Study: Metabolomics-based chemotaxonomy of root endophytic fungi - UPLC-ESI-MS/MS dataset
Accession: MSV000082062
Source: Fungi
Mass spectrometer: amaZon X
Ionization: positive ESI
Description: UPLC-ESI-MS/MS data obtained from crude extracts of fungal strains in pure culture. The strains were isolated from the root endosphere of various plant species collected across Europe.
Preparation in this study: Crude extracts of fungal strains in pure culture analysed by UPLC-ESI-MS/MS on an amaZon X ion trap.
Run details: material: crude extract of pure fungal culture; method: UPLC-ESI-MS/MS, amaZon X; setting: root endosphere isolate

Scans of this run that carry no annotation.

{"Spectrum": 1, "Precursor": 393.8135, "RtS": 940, "peak_list": {"134.134": 63, "195.102": 18, "243.207": 17, "251.123": 27, "267.099": 20, "268.093": 100, "269.155": 79, "283.127": 17, "322.211": 15, "323.208": 23, "335.247": 22, "337.246": 29, "375.237": 20, "377.187": 29}}

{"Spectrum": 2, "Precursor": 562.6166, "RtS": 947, "peak_list": {"264.272": 7, "265.212": 7, "266.269": 7, "278.302": 12, "294.257": 20, "296.281": 100, "297.216": 13, "306.236": 59, "307.224": 14, "312.243": 57, "313.230": 9, "314.230": 10, "544.455": 30, "545.460": 12}}

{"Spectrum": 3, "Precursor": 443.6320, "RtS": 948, "peak_list": {"163.112": 17, "261.041": 100, "262.131": 17, "265.120": 19, "315.107": 19, "318.142": 31, "338.008": 16, "374.255": 18, "389.145": 24, "399.029": 19, "424.247": 24, "425.230": 40, "427.181": 18, "435.294": 18}}

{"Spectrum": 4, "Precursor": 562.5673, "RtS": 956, "peak_list": {"252.241": 10, "278.306": 11, "294.165": 23, "296.329": 100, "297.258": 26, "306.251": 81, "307.278": 16, "312.332": 43, "313.318": 16, "314.192": 30, "338.070": 21, "393.112": 12, "544.429": 27, "545.522": 15}}

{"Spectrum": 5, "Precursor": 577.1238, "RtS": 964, "peak_list": {"239.108": 8, "265.291": 12, "281.139": 4, "313.172": 8, "319.253": 7, "393.092": 10, "405.203": 7, "502.397": 4, "531.250": 4, "542.615": 3, "543.246": 16, "545.291": 3, "559.288": 8, "575.301": 100}}

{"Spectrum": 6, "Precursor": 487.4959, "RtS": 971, "peak_list": {"305.127": 100, "315.025": 59, "334.960": 20, "339.241": 31, "345.000": 17, "346.141": 27, "355.306": 26, "356.991": 17, "409.118": 38, "441.146": 32, "445.271": 35, "453.339": 18, "468.270": 31, "471.306": 43}}

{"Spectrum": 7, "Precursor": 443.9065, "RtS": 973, "peak_list": {"184.970": 16, "261.076": 100, "271.051": 17, "318.165": 31, "344.089": 35, "374.122": 29, "375.121": 20, "389.204": 21, "393.232": 16, "399.141": 20, "401.085": 19, "425.244": 26, "426.183": 21, "427.257": 61}}

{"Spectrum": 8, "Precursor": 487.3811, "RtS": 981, "peak_list": {"267.187": 14, "283.161": 16, "284.212": 16, "290.077": 16, "305.049": 100, "323.078": 19, "345.060": 20, "359.007": 23, "359.289": 23, "429.116": 19, "444.726": 15, "445.055": 27, "469.356": 19, "479.929": 16}}

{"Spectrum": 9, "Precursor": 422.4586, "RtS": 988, "peak_list": {"134.117": 34, "195.070": 43, "196.052": 10, "238.146": 9, "260.167": 14, "274.152": 10, "296.182": 13, "322.184": 10, "336.206": 100, "337.249": 45, "338.259": 12, "350.234": 12, "376.946": 14, "377.268": 38}}

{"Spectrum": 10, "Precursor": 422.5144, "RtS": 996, "peak_list": {"134.089": 67, "135.119": 6, "148.066": 13, "195.050": 9, "210.107": 4, "274.238": 5, "296.200": 15, "322.271": 11, "336.243": 100, "337.240": 42, "338.266": 10, "350.221": 6, "351.263": 7, "377.247": 10}}

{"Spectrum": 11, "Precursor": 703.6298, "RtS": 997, "peak_list": {"232.114": 26, "262.990": 24, "285.020": 20, "350.163": 25, "419.174": 100, "477.297": 18, "525.360": 20, "562.398": 17, "569.316": 85, "570.349": 36, "577.274": 30, "602.928": 22, "669.604": 17, "695.678": 18}}

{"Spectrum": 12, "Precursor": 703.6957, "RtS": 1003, "peak_list": {"350.094": 100, "351.096": 40, "419.240": 38, "470.304": 29, "477.258": 55, "478.208": 34, "554.222": 57, "569.341": 52, "577.269": 82, "589.365": 29, "672.471": 53, "673.519": 48, "682.616": 28, "685.265": 35}}

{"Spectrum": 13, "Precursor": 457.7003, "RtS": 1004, "peak_list": {"261.039": 100, "265.256": 68, "283.297": 50, "328.208": 68, "329.123": 99, "329.669": 45, "330.145": 60, "344.219": 46, "409.264": 46, "414.221": 82, "422.180": 53, "428.176": 66, "441.126": 52, "449.300": 47}}

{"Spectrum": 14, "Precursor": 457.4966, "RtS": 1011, "peak_list": {"261.120": 62, "311.182": 28, "313.309": 47, "314.278": 31, "328.171": 36, "329.219": 100, "329.723": 27, "338.155": 30, "400.260": 32, "401.224": 29, "421.211": 52, "440.367": 28, "441.254": 50, "449.323": 60}}

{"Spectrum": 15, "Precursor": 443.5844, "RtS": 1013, "peak_list": {"261.089": 100, "272.034": 42, "300.144": 33, "318.086": 60, "328.155": 25, "329.147": 28, "337.074": 26, "345.162": 26, "374.267": 45, "389.177": 48, "397.483": 32, "421.706": 23, "425.287": 25, "427.162": 49}}

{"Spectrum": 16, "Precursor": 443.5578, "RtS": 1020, "peak_list": {"261.027": 100, "262.070": 27, "271.192": 30, "318.254": 27, "330.866": 23, "336.986": 49, "344.082": 37, "374.206": 37, "385.212": 28, "389.037": 22, "407.411": 28, "425.233": 40, "426.207": 37, "427.206": 60}}

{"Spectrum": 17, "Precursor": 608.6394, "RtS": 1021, "peak_list": {"242.804": 12, "268.885": 46, "323.116": 13, "354.983": 100, "438.117": 13, "519.298": 28, "551.210": 16, "561.311": 14, "575.414": 15, "577.419": 37, "577.572": 11, "578.474": 38, "605.224": 22, "606.224": 39}}

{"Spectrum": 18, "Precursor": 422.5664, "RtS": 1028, "peak_list": {"133.077": 7, "134.085": 6, "148.091": 11, "195.073": 16, "296.262": 4, "322.168": 12, "323.217": 5, "336.206": 100, "337.221": 24, "350.167": 9, "351.163": 8, "377.184": 17, "378.265": 8, "405.204": 4}}

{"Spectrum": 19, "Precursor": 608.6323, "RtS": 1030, "peak_list": {"268.911": 29, "280.159": 18, "292.890": 12, "310.344": 19, "311.067": 13, "355.016": 100, "419.084": 13, "495.017": 14, "547.270": 22, "549.332": 13, "577.397": 41, "578.285": 20, "578.528": 46, "592.452": 28}}

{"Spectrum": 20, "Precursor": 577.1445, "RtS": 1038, "peak_list": {"190.897": 6, "265.185": 13, "393.079": 13, "405.065": 12, "447.142": 12, "458.276": 5, "462.260": 6, "517.410": 33, "531.550": 5, "533.412": 6, "557.278": 11, "558.900": 5, "560.329": 9, "575.280": 100}}

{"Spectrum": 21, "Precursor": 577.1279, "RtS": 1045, "peak_list": {"195.075": 5, "263.234": 9, "265.129": 9, "325.741": 7, "376.272": 5, "405.173": 26, "416.195": 6, "444.272": 8, "517.332": 16, "519.026": 6, "519.283": 9, "533.153": 7, "559.219": 16, "575.312": 100}}

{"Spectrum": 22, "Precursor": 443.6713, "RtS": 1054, "peak_list": {"260.998": 100, "262.069": 67, "315.106": 39, "327.046": 30, "337.106": 36, "342.232": 35, "389.149": 49, "396.931": 32, "402.135": 34, "415.221": 34, "421.375": 33, "422.087": 31, "424.020": 37, "424.497": 46}}

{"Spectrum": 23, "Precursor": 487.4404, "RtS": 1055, "peak_list": {"305.078": 100, "309.709": 25, "315.137": 24, "337.238": 28, "339.205": 27, "346.173": 44, "369.038": 27, "395.946": 23, "441.105": 21, "444.064": 23, "465.426": 20, "466.234": 21, "467.651": 24, "471.184": 25}}

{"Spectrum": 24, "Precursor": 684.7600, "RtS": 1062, "peak_list": {"268.898": 10, "270.998": 3, "284.888": 3, "354.968": 19, "356.022": 8, "356.962": 2, "358.934": 7, "359.379": 3, "359.935": 6, "375.203": 3, "375.869": 3, "429.007": 100, "430.007": 35, "430.990": 14}}

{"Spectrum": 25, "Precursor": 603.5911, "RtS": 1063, "peak_list": {"247.130": 37, "265.188": 100, "266.205": 19, "313.267": 13, "321.186": 20, "323.280": 16, "337.191": 14, "340.651": 16, "527.430": 12, "529.411": 31, "546.527": 15, "558.451": 13, "561.379": 17, "601.262": 16}}

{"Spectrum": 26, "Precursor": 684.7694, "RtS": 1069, "peak_list": {"268.910": 7, "355.008": 33, "356.037": 5, "356.954": 3, "358.920": 8, "359.857": 3, "361.427": 3, "373.883": 5, "428.993": 100, "429.988": 31, "431.017": 8, "651.613": 4, "666.524": 6, "668.552": 6}}

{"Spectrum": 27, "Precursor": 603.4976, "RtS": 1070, "peak_list": {"247.170": 25, "265.175": 100, "337.180": 14, "437.764": 17, "486.174": 15, "519.486": 25, "556.133": 14, "571.139": 16, "572.396": 17, "575.376": 26, "580.900": 14, "592.683": 15, "594.428": 15, "595.523": 34}}

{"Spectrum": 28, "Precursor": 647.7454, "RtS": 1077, "peak_list": {"235.029": 8, "291.074": 16, "329.176": 10, "347.140": 16, "348.122": 4, "385.157": 34, "386.234": 7, "441.250": 100, "442.238": 36, "443.310": 4, "479.167": 5, "535.264": 7, "591.313": 56, "592.283": 14}}

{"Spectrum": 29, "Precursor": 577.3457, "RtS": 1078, "peak_list": {"264.218": 31, "265.150": 100, "313.180": 93, "487.056": 35, "503.351": 32, "535.231": 40, "536.648": 30, "552.767": 29, "554.762": 46, "559.290": 31, "564.711": 33, "567.114": 40, "567.968": 34, "575.385": 48}}

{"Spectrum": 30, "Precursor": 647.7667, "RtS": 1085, "peak_list": {"234.964": 7, "291.089": 15, "329.124": 12, "347.158": 12, "348.162": 6, "385.187": 27, "386.214": 9, "403.145": 4, "423.210": 8, "441.245": 100, "442.223": 32, "443.289": 5, "591.297": 50, "592.321": 19}}

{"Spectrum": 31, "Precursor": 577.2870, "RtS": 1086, "peak_list": {"177.212": 33, "245.172": 32, "247.240": 44, "263.237": 48, "264.930": 54, "265.129": 56, "313.257": 100, "319.179": 32, "357.242": 41, "365.363": 32, "475.305": 35, "535.280": 40, "558.395": 37, "575.249": 63}}

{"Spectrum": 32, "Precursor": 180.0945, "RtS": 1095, "peak_list": {"120.091": 75, "122.959": 62, "147.834": 64, "149.929": 17, "153.084": 29, "159.982": 76, "160.928": 77, "161.897": 100}}

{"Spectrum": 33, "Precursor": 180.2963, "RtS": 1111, "peak_list": {"120.052": 13, "121.012": 36, "152.865": 23, "153.132": 11, "158.897": 21, "159.886": 62, "160.166": 12, "160.889": 100, "161.865": 28, "162.165": 2, "177.866": 91}}

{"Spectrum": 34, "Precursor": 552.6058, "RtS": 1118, "peak_list": {"359.862": 13, "361.836": 100, "413.178": 12, "455.214": 35, "489.554": 15, "491.018": 14, "491.526": 14, "491.853": 28, "492.477": 19, "492.986": 14, "493.499": 24, "493.916": 12, "494.693": 12, "523.315": 15}}

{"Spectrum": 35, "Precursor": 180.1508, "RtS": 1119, "peak_list": {"119.926": 6, "123.147": 4, "153.030": 12, "156.021": 7, "158.893": 16, "159.924": 100, "160.879": 17, "176.935": 6}}

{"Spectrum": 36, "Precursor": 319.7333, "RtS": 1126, "peak_list": {"161.898": 33, "189.990": 32, "191.995": 31, "272.199": 15, "275.851": 10, "286.895": 9, "287.959": 27, "290.072": 100, "293.719": 13, "295.811": 8, "296.366": 9, "296.839": 8, "297.706": 85, "299.909": 15}}

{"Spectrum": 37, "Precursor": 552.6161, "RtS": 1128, "peak_list": {"361.841": 100, "362.793": 24, "453.166": 14, "489.985": 21, "490.559": 14, "492.020": 13, "492.953": 12, "495.217": 17, "522.370": 13, "522.831": 12, "523.124": 16, "523.630": 29, "542.375": 16, "545.948": 12}}

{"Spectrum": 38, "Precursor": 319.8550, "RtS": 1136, "peak_list": {"161.948": 30, "180.936": 7, "190.044": 18, "191.956": 23, "261.907": 10, "288.055": 22, "290.048": 100, "290.986": 19, "291.799": 13, "293.071": 12, "294.246": 8, "297.747": 72, "311.304": 9, "317.790": 9}}

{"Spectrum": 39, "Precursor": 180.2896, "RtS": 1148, "peak_list": {"153.014": 73, "158.882": 27, "159.102": 3, "160.834": 17, "161.974": 100, "166.052": 23}}

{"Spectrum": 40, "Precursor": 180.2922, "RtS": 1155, "peak_list": {"119.990": 51, "133.022": 91, "147.923": 12, "153.002": 59, "161.865": 19, "163.834": 100}}

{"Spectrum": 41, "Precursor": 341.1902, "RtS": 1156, "peak_list": {"109.052": 15, "122.961": 8, "149.071": 7, "159.053": 7, "166.144": 9, "201.803": 16, "216.991": 7, "277.168": 18, "294.095": 10, "297.897": 10, "305.930": 7, "306.141": 8, "322.109": 100, "323.897": 20}}

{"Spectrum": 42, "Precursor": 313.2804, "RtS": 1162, "peak_list": {"109.053": 61, "123.116": 24, "139.071": 89, "173.053": 24, "195.147": 42, "221.115": 58, "233.241": 36, "239.231": 100, "257.198": 48, "289.084": 52, "291.334": 79, "294.303": 37, "296.366": 48, "306.678": 52}}
